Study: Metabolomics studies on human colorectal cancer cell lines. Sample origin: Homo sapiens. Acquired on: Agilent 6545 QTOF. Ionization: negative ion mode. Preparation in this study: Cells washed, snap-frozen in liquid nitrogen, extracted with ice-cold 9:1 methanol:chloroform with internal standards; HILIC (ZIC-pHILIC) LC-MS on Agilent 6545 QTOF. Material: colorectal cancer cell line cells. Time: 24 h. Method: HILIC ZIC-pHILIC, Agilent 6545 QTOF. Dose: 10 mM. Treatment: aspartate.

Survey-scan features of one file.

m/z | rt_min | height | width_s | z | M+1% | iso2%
102.973 | 1.76 | 2.6e3 | 4 | - | - | -
425.587 | 2.09 | 8.8e3 | 6 | - | - | -
392.097 | 2.10 | 9.0e3 | 5 | - | - | -
164.051 | 2.10 | 8.7e3 | 14 | - | - | -
816.158 | 2.10 | 8.7e3 | 7 | - | - | -
298.056 | 2.10 | 7.6e3 | 5 | - | - | -
189.047 | 2.10 | 7.3e3 | 6 | - | - | -
121.029 | 2.10 | 6.3e3 | 10 | - | - | -
281.056 | 2.10 | 6.1e3 | 5 | - | - | -
834.166 | 2.10 | 5.8e3 | 6 | - | - | -
236.009 | 2.10 | 4.7e3 | 5 | - | - | -
505.048 | 2.10 | 4.6e3 | 7 | - | - | -
238.069 | 2.10 | 4.6e3 | 10 | - | - | -
870.190 | 2.10 | 4.4e3 | 5 | 1 | 82 | -
300.050 | 2.10 | 4.4e3 | 6 | - | - | -
689.113 | 2.10 | 4.2e3 | 5 | - | - | -
671.100 | 2.10 | 3.8e3 | 9 | - | - | -
209.047 | 2.10 | 3.6e3 | 5 | - | - | -
654.086 | 2.10 | 3.6e3 | 9 | - | - | -
281.002 | 2.10 | 3.3e3 | 50 | - | - | -
444.996 | 2.10 | 3.3e3 | 9 | - | - | -
738.181 | 2.10 | 3.2e3 | 8 | - | - | -
94.005 | 2.10 | 3.0e3 | 11 | - | - | -
438.089 | 2.10 | 3.0e3 | 7 | - | - | -
605.093 | 2.10 | 2.8e3 | 7 | - | - | -
317.528 | 2.10 | 2.6e3 | 4 | - | - | -
328.041 | 2.10 | 2.6e3 | 5 | - | - | -
140.013 | 2.10 | 2.6e3 | 16 | - | - | -
753.613 | 2.10 | 2.4e3 | 7 | - | - | -
251.050 | 2.11 | 6.0e3 | 14 | - | - | -
560.898 | 2.11 | 5.4e3 | 4 | - | - | -
268.029 | 2.11 | 5.1e3 | 18 | - | - | -
618.096 | 2.11 | 4.4e3 | 7 | - | - | -
345.046 | 2.11 | 3.5e3 | 4 | - | - | -
334.049 | 2.11 | 2.9e3 | 9 | - | - | -
165.019 | 2.12 | 7.5e3 | 12 | - | - | -
225.013 | 2.12 | 6.8e3 | 11 | - | - | -
208.041 | 2.12 | 6.4e3 | 13 | - | - | -
165.036 | 2.12 | 5.8e3 | 12 | - | - | -
509.058 | 2.12 | 4.0e3 | 9 | - | - | -
456.081 | 2.12 | 3.4e3 | 14 | - | - | -
1007.001 | 2.12 | 3.1e3 | 49 | - | - | -
330.116 | 2.13 | 6.4e3 | 9 | - | - | -
516.593 | 2.13 | 5.6e3 | 5 | - | - | -
452.082 | 2.13 | 4.9e3 | 10 | - | - | -
240.015 | 2.13 | 3.0e3 | 12 | - | - | -
360.035 | 2.13 | 2.7e3 | 16 | - | - | -
562.580 | 2.13 | 2.3e3 | 4 | - | - | -
164.003 | 2.13 | 2.2e3 | 15 | - | - | -
158.025 | 2.13 | 2.1e3 | 7 | - | - | -
241.016 | 2.13 | 2.0e3 | 5 | - | - | -
191.018 | 2.15 | 8.7e3 | 10 | - | - | -
450.091 | 2.15 | 2.7e3 | 10 | - | - | -
449.060 | 2.16 | 4.0e3 | 9 | - | - | -
345.042 | 2.16 | 3.7e3 | 11 | - | - | -
611.089 | 2.16 | 2.5e3 | 9 | - | - | -
137.036 | 2.16 | 2.0e3 | 12 | - | - | -
273.997 | 2.16 | 2.0e3 | 3 | - | - | -
463.069 | 2.17 | 4.1e3 | 11 | - | - | -
268.992 | 2.18 | 2.2e3 | 7 | - | - | -
294.982 | 2.19 | 4.6e3 | 9 | - | - | -
603.963 | 2.19 | 4.4e3 | 7 | - | - | -
478.090 | 2.19 | 4.1e3 | 6 | - | - | -
449.087 | 2.19 | 2.2e3 | 7 | - | - | -
269.011 | 2.19 | 2.1e3 | 9 | - | - | -
478.063 | 2.20 | 4.8e3 | 6 | - | - | -
394.997 | 2.20 | 4.1e3 | 16 | - | - | -
472.067 | 2.20 | 2.3e3 | 4 | - | - | -
247.455 | 2.21 | 4.1e3 | 10 | - | - | -
342.047 | 2.21 | 2.5e3 | 8 | - | - | -
483.406 | 2.21 | 2.2e3 | 4 | - | - | -
352.097 | 2.23 | 3.0e3 | 11 | - | - | -
1171.975 | 2.24 | 2.0e3 | 6 | - | - | -
606.078 | 2.24 | 1.9e3 | 3 | - | - | -
326.531 | 2.25 | 3.1e3 | 4 | - | - | -
581.957 | 2.25 | 1.9e3 | 16 | - | - | -
538.094 | 2.26 | 3.3e3 | 7 | - | - | -
141.924 | 2.26 | 2.7e3 | 76 | - | - | -
88.988 | 2.26 | 2.5e3 | 14 | - | - | -
472.057 | 2.27 | 2.0e3 | 5 | - | - | -
547.103 | 2.27 | 1.9e3 | 5 | - | - | -
560.900 | 2.28 | 6.7e3 | 24 | - | - | -
311.189 | 2.29 | 2.1e3 | 11 | - | - | -
250.976 | 2.34 | 2.5e3 | 6 | - | - | -
599.184 | 2.34 | 1.9e3 | 9 | - | - | -
478.065 | 2.35 | 2.0e3 | 4 | - | - | -
494.994 | 2.36 | 3.1e3 | 4 | - | - | -
498.978 | 2.36 | 2.9e3 | 5 | - | - | -
426.078 | 2.39 | 2.5e3 | 13 | - | - | -
508.059 | 2.42 | 3.1e3 | 14 | - | - | -
394.998 | 2.43 | 3.6e3 | 34 | - | - | -
164.999 | 2.46 | 3.7e3 | 5 | - | - | -
250.977 | 2.46 | 3.0e3 | 16 | - | - | -
617.064 | 2.47 | 3.0e3 | 11 | - | - | -
247.457 | 2.48 | 4.2e3 | 5 | - | - | -
164.003 | 2.48 | 2.2e3 | 4 | - | - | -
617.087 | 2.48 | 1.9e3 | 8 | - | - | -
635.072 | 2.50 | 2.8e3 | 16 | - | - | -
60.994 | 2.51 | 2.3e3 | 47 | - | - | -
498.977 | 2.52 | 2.9e3 | 7 | - | - | -
250.997 | 2.53 | 2.1e3 | 21 | - | - | -
135.971 | 2.54 | 5.7e3 | 68 | - | - | -
209.009 | 2.55 | 3.4e3 | 55 | - | - | -
544.993 | 2.55 | 2.6e3 | 5 | - | - | -
380.999 | 2.56 | 2.2e3 | 9 | - | - | -
207.995 | 2.57 | 3.4e3 | 50 | - | - | -
198.954 | 2.57 | 2.2e3 | 35 | - | - | -
494.992 | 2.59 | 3.4e3 | 7 | - | - | -
353.079 | 2.60 | 2.9e3 | 48 | - | - | -
262.994 | 2.60 | 2.1e3 | 20 | - | - | -
635.079 | 2.60 | 1.9e3 | 14 | - | - | -
251.029 | 2.61 | 3.6e3 | 8 | - | - | -
164.002 | 2.61 | 2.2e3 | 5 | - | - | -
255.252 | 2.62 | 2.9e3 | 59 | - | - | -
104.020 | 2.62 | 2.0e3 | 22 | - | - | -
163.988 | 2.63 | 4.5e3 | 46 | - | - | -
326.034 | 2.64 | 5.5e3 | 6 | - | - | -
105.017 | 2.66 | 2.9e3 | 49 | - | - | -
444.995 | 2.68 | 3.3e3 | 4 | - | - | -
174.024 | 2.69 | 3.1e3 | 36 | - | - | -
131.028 | 2.70 | 6.4e3 | 49 | - | - | -
164.999 | 2.71 | 4.2e3 | 9 | - | - | -
498.953 | 2.72 | 6.9e3 | 47 | - | - | -
471.966 | 2.72 | 4.6e3 | 24 | - | - | -
325.205 | 2.72 | 3.4e3 | 36 | - | - | -
436.109 | 2.73 | 5.0e3 | 4 | - | - | -
175.003 | 2.73 | 2.1e3 | 38 | - | - | -
219.011 | 2.74 | 6.1e3 | 40 | - | - | -
218.014 | 2.74 | 4.5e3 | 48 | - | - | -
251.032 | 2.74 | 3.0e3 | 7 | - | - | -
562.897 | 2.74 | 3.0e3 | 11 | - | - | -
87.018 | 2.75 | 4.6e3 | 49 | - | - | -
138.941 | 2.75 | 2.2e3 | 41 | - | - | -
603.987 | 2.77 | 2.9e3 | 3 | - | - | -
357.931 | 2.77 | 2.1e3 | 39 | - | - | -
87.007 | 2.78 | 9.3e3 | 47 | - | - | -
166.054 | 2.78 | 4.6e3 | 54 | - | - | -
344.062 | 2.78 | 2.1e3 | 27 | - | - | -
208.991 | 2.80 | 5.5e3 | 53 | - | - | -
498.978 | 2.81 | 3.6e3 | 11 | - | - | -
164.003 | 2.81 | 2.3e3 | 22 | - | - | -
352.098 | 2.82 | 5.3e3 | 30 | - | - | -
250.999 | 2.82 | 2.0e3 | 5 | - | - | -
693.972 | 2.82 | 1.9e3 | 56 | - | - | -
560.900 | 2.83 | 6.1e3 | 21 | - | - | -
129.021 | 2.83 | 3.2e3 | 43 | - | - | -
130.031 | 2.85 | 5.2e3 | 45 | - | - | -
115.920 | 2.85 | 3.1e3 | 62 | - | - | -
130.017 | 2.86 | 9.4e3 | 48 | - | - | -
581.958 | 2.86 | 2.2e3 | 49 | - | - | -
164.984 | 2.87 | 9.3e3 | 49 | - | - | -
251.030 | 2.87 | 3.6e3 | 16 | - | - | -
108.020 | 2.87 | 2.0e3 | 9 | - | - | -
135.985 | 2.88 | 3.1e3 | 68 | - | - | -
471.942 | 2.89 | 8.5e3 | 55 | - | - | -
217.996 | 2.89 | 7.9e3 | 45 | - | - | -
165.000 | 2.89 | 4.2e3 | 14 | - | - | -
132.923 | 2.90 | 3.0e3 | 21 | - | - | -
122.968 | 2.91 | 4.5e3 | 47 | - | - | -
188.939 | 2.91 | 2.7e3 | 39 | - | - | -
331.001 | 2.91 | 2.4e3 | 50 | - | - | -
122.981 | 2.91 | 2.2e3 | 48 | - | - | -
108.988 | 2.92 | 2.0e3 | 22 | - | - | -
175.021 | 2.95 | 3.0e3 | 39 | - | - | -
217.000 | 2.95 | 2.4e3 | 43 | - | - | -
295.002 | 2.95 | 2.3e3 | 24 | - | - | -
262.988 | 2.96 | 2.0e3 | 22 | - | - | -
245.918 | 2.98 | 2.1e3 | 62 | - | - | -
469.945 | 2.99 | 3.2e3 | 60 | - | - | -
436.109 | 3.01 | 4.9e3 | 10 | - | - | -
208.042 | 3.01 | 2.3e3 | 5 | - | - | -
126.905 | 3.03 | 8.5e3 | 49 | - | - | -
126.919 | 3.03 | 4.6e3 | 36 | - | - | -
391.113 | 3.03 | 2.1e3 | 8 | - | - | -
494.992 | 3.04 | 4.0e3 | 12 | - | - | -
281.001 | 3.04 | 3.4e3 | 7 | - | - | -
326.050 | 3.04 | 3.3e3 | 18 | - | - | -
188.035 | 3.04 | 2.3e3 | 47 | - | - | -
433.090 | 3.04 | 2.1e3 | 11 | - | - | -
165.037 | 3.04 | 2.0e3 | 3 | - | - | -
419.079 | 3.05 | 3.8e3 | 24 | - | - | -
191.017 | 3.05 | 2.4e3 | 19 | - | - | -
975.546 | 3.07 | 2.0e3 | 5 | - | - | -
120.053 | 3.08 | 6.5e3 | 29 | - | - | -
907.633 | 3.08 | 5.0e3 | 12 | 1 | 46 | -
977.561 | 3.08 | 2.4e3 | 7 | - | - | -
810.527 | 3.09 | 7.7e3 | 17 | 1 | 48 | -
902.601 | 3.09 | 3.9e3 | 11 | - | - | -
739.466 | 3.09 | 3.4e3 | 11 | - | - | -
562.899 | 3.09 | 2.7e3 | 7 | - | - | -
976.558 | 3.09 | 2.0e3 | 5 | - | - | -
907.534 | 3.10 | 3.5e3 | 6 | 1 | 49 | -
871.619 | 3.10 | 2.6e3 | 5 | - | - | -
868.538 | 3.10 | 2.5e3 | 5 | - | - | -
777.499 | 3.10 | 2.3e3 | 10 | - | - | -
444.996 | 3.12 | 4.4e3 | 5 | - | - | -
782.504 | 3.12 | 2.8e3 | 9 | - | - | -
344.999 | 3.13 | 3.9e3 | 51 | - | - | -
903.600 | 3.13 | 2.7e3 | 11 | - | - | -
871.556 | 3.13 | 2.1e3 | 5 | - | - | -
113.061 | 3.14 | 2.0e3 | 10 | - | - | -
843.589 | 3.15 | 4.9e3 | 8 | - | - | -
223.188 | 3.15 | 2.5e3 | 9 | - | - | -
804.513 | 3.15 | 2.3e3 | 6 | - | - | -
698.492 | 3.15 | 2.2e3 | 3 | - | - | -
812.542 | 3.16 | 7.2e3 | 28 | - | - | -
544.993 | 3.16 | 3.9e3 | 12 | - | - | -
781.522 | 3.16 | 2.7e3 | 7 | - | - | -
99.045 | 3.16 | 2.3e3 | 16 | - | - | -
1171.978 | 3.16 | 2.0e3 | 55 | - | - | -
380.998 | 3.16 | 2.0e3 | 10 | - | - | -
815.562 | 3.18 | 5.8e3 | 24 | - | - | -
891.610 | 3.18 | 5.3e3 | 12 | - | - | -
797.536 | 3.18 | 3.8e3 | 21 | - | - | -
685.465 | 3.18 | 3.1e3 | 11 | 1 | 68 | -
109.934 | 3.18 | 2.1e3 | 8 | - | - | -
591.460 | 3.18 | 2.0e3 | 11 | - | - | -
817.503 | 3.19 | 3.0e3 | 9 | - | - | -
914.593 | 3.19 | 2.9e3 | 9 | - | - | -
801.562 | 3.19 | 2.7e3 | 22 | - | - | -
240.161 | 3.19 | 2.1e3 | 10 | - | - | -
791.484 | 3.21 | 6.6e3 | 11 | - | - | -
860.533 | 3.21 | 5.7e3 | 24 | - | - | -
744.952 | 3.21 | 4.8e3 | 101 | - | - | -
800.546 | 3.21 | 2.8e3 | 26 | - | - | -
459.289 | 3.21 | 2.7e3 | 13 | - | - | -
111.001 | 3.21 | 2.7e3 | 79 | - | - | -
411.345 | 3.21 | 2.5e3 | 17 | - | - | -
535.307 | 3.21 | 2.3e3 | 8 | - | - | -
743.482 | 3.21 | 2.2e3 | 9 | - | - | -
595.490 | 3.21 | 1.9e3 | 11 | - | - | -
466.331 | 3.21 | 1.9e3 | 9 | - | - | -
713.491 | 3.22 | 3.1e3 | 7 | - | - | -
914.580 | 3.22 | 3.0e3 | 16 | - | - | -
475.311 | 3.22 | 2.9e3 | 5 | - | - | -
817.569 | 3.22 | 2.7e3 | 14 | - | - | -
784.510 | 3.22 | 2.5e3 | 19 | - | - | -
798.543 | 3.22 | 2.1e3 | 14 | - | - | -
916.600 | 3.23 | 8.4e3 | 16 | 1 | 46 | -
489.301 | 3.23 | 7.9e3 | 10 | - | - | -
771.517 | 3.23 | 7.0e3 | 19 | - | - | -
869.556 | 3.23 | 6.0e3 | 26 | - | - | -
867.534 | 3.23 | 5.3e3 | 24 | - | - | -
494.992 | 3.23 | 4.6e3 | 7 | - | - | -
813.545 | 3.23 | 4.1e3 | 26 | - | - | -
657.425 | 3.23 | 2.7e3 | 13 | - | - | -
873.546 | 3.23 | 2.3e3 | 12 | - | - | -
909.547 | 3.24 | 9.4e3 | 20 | 1 | 58 | -
1191.765 | 3.24 | 5.3e3 | 16 | - | - | -
685.460 | 3.24 | 4.1e3 | 14 | 2 | 75 | -
901.574 | 3.24 | 3.1e3 | 17 | - | - | -
481.330 | 3.24 | 3.0e3 | 24 | - | - | -
717.467 | 3.24 | 2.9e3 | 16 | - | - | -
875.558 | 3.24 | 2.9e3 | 16 | - | - | -
831.499 | 3.24 | 2.0e3 | 14 | - | - | -
421.225 | 3.25 | 6.8e3 | 35 | - | - | -
857.516 | 3.25 | 6.4e3 | 22 | 1 | 56 | -
395.243 | 3.25 | 6.4e3 | 20 | - | - | -
816.561 | 3.25 | 5.0e3 | 43 | - | - | -
759.511 | 3.25 | 4.3e3 | 24 | - | - | -
719.490 | 3.25 | 4.0e3 | 14 | - | - | -
535.280 | 3.25 | 3.7e3 | 20 | - | - | -
1175.770 | 3.25 | 2.6e3 | 16 | - | - | -
832.507 | 3.25 | 2.4e3 | 16 | - | - | -
1044.930 | 3.25 | 1.9e3 | 20 | - | - | -
913.576 | 3.26 | 5.9e3 | 22 | - | - | -
881.517 | 3.26 | 3.4e3 | 22 | 1 | 55 | -
474.425 | 3.26 | 3.3e3 | 29 | - | - | -
895.576 | 3.26 | 2.6e3 | 27 | 1 | 68 | 65
439.377 | 3.26 | 2.4e3 | 12 | - | - | -
645.476 | 3.26 | 2.3e3 | 6 | - | - | -
435.346 | 3.26 | 2.1e3 | 17 | - | - | -
667.372 | 3.26 | 2.0e3 | 15 | - | - | -
842.585 | 3.27 | 9.1e3 | 33 | - | - | -
807.533 | 3.27 | 8.8e3 | 9 | - | - | -
475.287 | 3.27 | 5.2e3 | 22 | - | - | -
1192.769 | 3.27 | 4.3e3 | 18 | 1 | 51 | -
395.265 | 3.27 | 3.5e3 | 22 | - | - | -
699.978 | 3.27 | 3.5e3 | 29 | - | - | -
894.583 | 3.27 | 3.4e3 | 37 | - | - | -
632.593 | 3.27 | 3.0e3 | 6 | - | - | -
876.594 | 3.27 | 2.5e3 | 18 | - | - | -
432.277 | 3.27 | 2.4e3 | 15 | - | - | -
341.201 | 3.27 | 2.4e3 | 9 | - | - | -
758.497 | 3.28 | 6.2e3 | 28 | - | - | -
421.250 | 3.28 | 4.1e3 | 34 | - | - | -
860.581 | 3.28 | 4.0e3 | 8 | - | - | -
247.455 | 3.28 | 3.9e3 | 5 | - | - | -
637.500 | 3.28 | 3.3e3 | 11 | - | - | -
534.485 | 3.28 | 3.1e3 | 24 | - | - | -
611.521 | 3.28 | 2.3e3 | 24 | - | - | -
534.388 | 3.28 | 2.1e3 | 10 | - | - | -
736.520 | 3.28 | 2.0e3 | 6 | - | - | -
1176.774 | 3.28 | 2.0e3 | 12 | - | - | -
562.500 | 3.30 | 7.0e3 | 30 | 1 | 44 | -
870.599 | 3.30 | 6.4e3 | 28 | - | - | -
530.463 | 3.30 | 5.8e3 | 21 | - | - | -
419.251 | 3.30 | 5.6e3 | 42 | - | - | -
843.576 | 3.30 | 4.4e3 | 31 | - | - | -
755.566 | 3.30 | 4.2e3 | 31 | - | - | -
339.325 | 3.30 | 3.8e3 | 26 | - | - | -
618.579 | 3.30 | 2.9e3 | 22 | - | - | -
309.241 | 3.30 | 2.6e3 | 16 | - | - | -
591.373 | 3.30 | 2.4e3 | 11 | - | - | -
630.614 | 3.30 | 2.2e3 | 16 | - | - | -
638.532 | 3.30 | 2.0e3 | 5 | - | - | -
849.592 | 3.31 | 9.2e3 | 47 | - | - | -
282.270 | 3.31 | 7.9e3 | 25 | - | - | -
673.484 | 3.31 | 7.3e3 | 39 | - | - | -
353.212 | 3.31 | 3.5e3 | 33 | - | - | -
635.485 | 3.31 | 3.4e3 | 21 | - | - | -
853.575 | 3.31 | 3.0e3 | 35 | - | - | -
734.501 | 3.31 | 2.7e3 | 30 | - | - | -
508.471 | 3.31 | 2.7e3 | 12 | - | - | -
183.012 | 3.31 | 2.7e3 | 28 | - | - | -
690.619 | 3.31 | 2.6e3 | 26 | - | - | -
355.225 | 3.31 | 2.5e3 | 22 | - | - | -
599.523 | 3.31 | 2.5e3 | 5 | - | - | -
851.555 | 3.31 | 2.3e3 | 11 | - | - | -
712.484 | 3.31 | 2.3e3 | 14 | - | - | -
598.513 | 3.31 | 2.2e3 | 10 | - | - | -
665.624 | 3.31 | 2.2e3 | 17 | - | - | -
672.611 | 3.32 | 9.2e3 | 23 | - | - | -
823.575 | 3.32 | 6.1e3 | 43 | 1 | 30 | -
181.006 | 3.32 | 5.2e3 | 88 | - | - | -
739.563 | 3.32 | 4.2e3 | 26 | - | - | -
632.628 | 3.32 | 3.9e3 | 25 | - | - | -
850.577 | 3.32 | 3.8e3 | 32 | - | - | -
118.016 | 3.32 | 3.1e3 | 56 | - | - | -
609.501 | 3.32 | 2.5e3 | 9 | - | - | -
826.554 | 3.32 | 2.3e3 | 69 | - | - | -
879.592 | 3.32 | 2.3e3 | 35 | - | - | -
273.128 | 3.32 | 2.1e3 | 12 | - | - | -
311.233 | 3.32 | 2.1e3 | 5 | - | - | -
860.632 | 3.32 | 2.0e3 | 16 | - | - | -
309.220 | 3.33 | 6.1e3 | 17 | - | - | -
802.560 | 3.33 | 5.8e3 | 41 | 1 | 54 | -
709.607 | 3.33 | 4.2e3 | 46 | - | - | -
533.386 | 3.33 | 4.0e3 | 25 | - | - | -
831.591 | 3.33 | 3.8e3 | 39 | - | - | -
687.533 | 3.33 | 3.6e3 | 30 | - | - | -
530.490 | 3.33 | 3.2e3 | 20 | - | - | -
769.553 | 3.33 | 3.2e3 | 41 | - | - | -
543.440 | 3.33 | 3.0e3 | 21 | - | - | -
620.595 | 3.33 | 3.0e3 | 30 | - | - | -
754.556 | 3.33 | 2.9e3 | 37 | - | - | -
305.247 | 3.33 | 2.9e3 | 32 | - | - | -
285.221 | 3.33 | 2.4e3 | 17 | - | - | -
553.230 | 3.33 | 2.3e3 | 8 | - | - | -
712.525 | 3.33 | 2.1e3 | 22 | - | - | -
565.551 | 3.33 | 2.0e3 | 5 | - | - | -
309.300 | 3.33 | 2.0e3 | 7 | - | - | -
180.989 | 3.34 | 9.3e3 | 93 | - | - | -
713.551 | 3.34 | 7.3e3 | 22 | - | - | -
663.517 | 3.34 | 5.9e3 | 18 | - | - | -
495.244 | 3.34 | 5.8e3 | 23 | - | - | -
740.520 | 3.34 | 4.8e3 | 38 | - | - | -
875.610 | 3.34 | 4.3e3 | 38 | - | - | -
685.513 | 3.34 | 4.1e3 | 28 | - | - | -
729.550 | 3.34 | 3.9e3 | 38 | - | - | -
740.557 | 3.34 | 3.9e3 | 26 | - | - | -
534.560 | 3.34 | 3.5e3 | 29 | - | - | -
650.636 | 3.34 | 2.9e3 | 27 | - | - | -
380.997 | 3.34 | 2.5e3 | 14 | - | - | -
698.504 | 3.35 | 7.6e3 | 32 | - | - | -
591.580 | 3.35 | 5.5e3 | 27 | 1 | 48 | -
644.596 | 3.35 | 5.4e3 | 24 | 1 | 55 | -
852.573 | 3.35 | 5.0e3 | 46 | - | - | -
637.535 | 3.35 | 4.0e3 | 11 | 1 | 50 | -
645.448 | 3.35 | 3.9e3 | 39 | 1 | 60 | -
777.586 | 3.35 | 3.8e3 | 7 | - | - | -
871.601 | 3.35 | 3.6e3 | 26 | - | - | -
828.572 | 3.35 | 3.6e3 | 51 | 1 | 55 | -
756.565 | 3.35 | 3.2e3 | 30 | - | - | -
657.486 | 3.35 | 2.7e3 | 42 | - | - | -
495.268 | 3.35 | 2.7e3 | 20 | - | - | -
254.239 | 3.35 | 2.6e3 | 25 | - | - | -
326.186 | 3.36 | 8.9e3 | 31 | - | - | -
721.498 | 3.36 | 6.5e3 | 34 | - | - | -
535.546 | 3.36 | 6.5e3 | 22 | - | - | -
878.592 | 3.36 | 4.6e3 | 36 | - | - | -
250.976 | 3.36 | 3.0e3 | 29 | - | - | -
327.231 | 3.37 | 8.9e3 | 28 | - | - | -
830.588 | 3.37 | 7.2e3 | 47 | - | - | -
564.552 | 3.37 | 6.9e3 | 29 | - | - | -
768.547 | 3.37 | 6.6e3 | 48 | - | - | -
753.549 | 3.37 | 6.6e3 | 43 | - | - | -
874.611 | 3.37 | 6.5e3 | 51 | - | - | -
854.588 | 3.37 | 6.4e3 | 45 | - | - | -
674.637 | 3.37 | 5.6e3 | 24 | 1 | 42 | -
868.563 | 3.37 | 5.4e3 | 37 | - | - | -
688.520 | 3.37 | 5.3e3 | 18 | - | - | -
309.278 | 3.37 | 4.9e3 | 27 | - | - | -
880.602 | 3.37 | 4.0e3 | 35 | - | - | -
664.621 | 3.37 | 4.0e3 | 26 | - | - | -
739.502 | 3.37 | 3.1e3 | 50 | - | - | -
872.616 | 3.37 | 2.9e3 | 46 | - | - | -
660.627 | 3.37 | 2.4e3 | 21 | - | - | -
784.583 | 3.37 | 2.2e3 | 11 | - | - | -
634.609 | 3.37 | 2.2e3 | 16 | - | - | -
